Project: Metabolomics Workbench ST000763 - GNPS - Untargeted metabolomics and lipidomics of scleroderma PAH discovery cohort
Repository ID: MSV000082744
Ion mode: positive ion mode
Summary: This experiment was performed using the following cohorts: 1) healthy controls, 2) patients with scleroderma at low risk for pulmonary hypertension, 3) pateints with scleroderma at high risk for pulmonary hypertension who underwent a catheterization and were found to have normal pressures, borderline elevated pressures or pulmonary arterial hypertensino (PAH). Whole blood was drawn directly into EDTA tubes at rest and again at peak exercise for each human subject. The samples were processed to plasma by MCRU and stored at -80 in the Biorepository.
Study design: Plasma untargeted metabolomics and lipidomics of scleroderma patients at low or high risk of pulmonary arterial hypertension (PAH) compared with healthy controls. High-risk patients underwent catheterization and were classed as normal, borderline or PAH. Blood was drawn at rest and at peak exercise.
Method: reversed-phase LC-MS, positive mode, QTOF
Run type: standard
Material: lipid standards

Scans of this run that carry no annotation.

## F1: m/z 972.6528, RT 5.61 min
972.6522:100 912.4976:49 613.5204:26 913.4963:2 912.5584:2 100.1121:2 911.5015:2 909.5764:2 911.5249:1 880.5660:1 327.2941:1

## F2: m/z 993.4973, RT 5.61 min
993.4957:100 933.4783:37 573.2063:10 771.4319:4 607.1928:4 362.9721:3 302.9602:2 647.2557:1 607.2244:1 990.2803:1

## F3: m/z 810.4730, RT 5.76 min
810.4711:100 100.1129:18 184.0712:3 750.2361:3 666.2300:3 779.3903:2 751.5463:2 725.5510:2 55.0571:1 751.5182:1 592.2404:1

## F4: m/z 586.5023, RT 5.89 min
88.1132:100 88.0771:84

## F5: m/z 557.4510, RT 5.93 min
557.4534:100 59.0640:24 372.2270:11 133.0843:3 371.2334:3 371.2175:2 89.0619:1

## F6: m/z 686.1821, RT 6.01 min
686.1832:100 355.0699:96 371.1018:88 281.0508:32 266.9992:16 429.0914:13 297.0834:12 223.0627:11 207.0340:6 373.0818:5 341.0156:4 669.1589:4 447.1034:3

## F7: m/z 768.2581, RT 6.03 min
768.2614:100 100.1126:20 705.7769:2 648.0963:1 688.1842:1 648.0200:1 88.1198:1 83.0841:1 708.1149:1 706.3095:1 310.8637:1 83.0914:1 581.7747:1 135.0662:1

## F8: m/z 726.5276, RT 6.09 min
726.5281:100 681.4818:24 717.5831:12 681.4565:6 119.0850:6 513.5408:2

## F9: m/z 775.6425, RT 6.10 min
717.5925:100 184.0734:22 775.6447:13

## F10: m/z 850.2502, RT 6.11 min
850.2512:100 355.0712:44 371.1027:30 445.1217:16 429.0880:15 815.2158:13 341.0175:12 281.0506:11 503.1052:7 266.9996:6 519.1407:4 223.0625:4 297.0804:3 577.1208:2 207.0347:2 221.0832:1 415.0311:1 593.1625:1

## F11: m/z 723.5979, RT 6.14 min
723.6059:100 540.5357:22 664.5289:15 664.5075:10 540.5131:3 185.0795:1

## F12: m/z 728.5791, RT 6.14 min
717.5935:100 680.4911:55 728.5870:31 184.0726:30 718.5865:12 556.5172:11 567.2836:5 680.5369:4
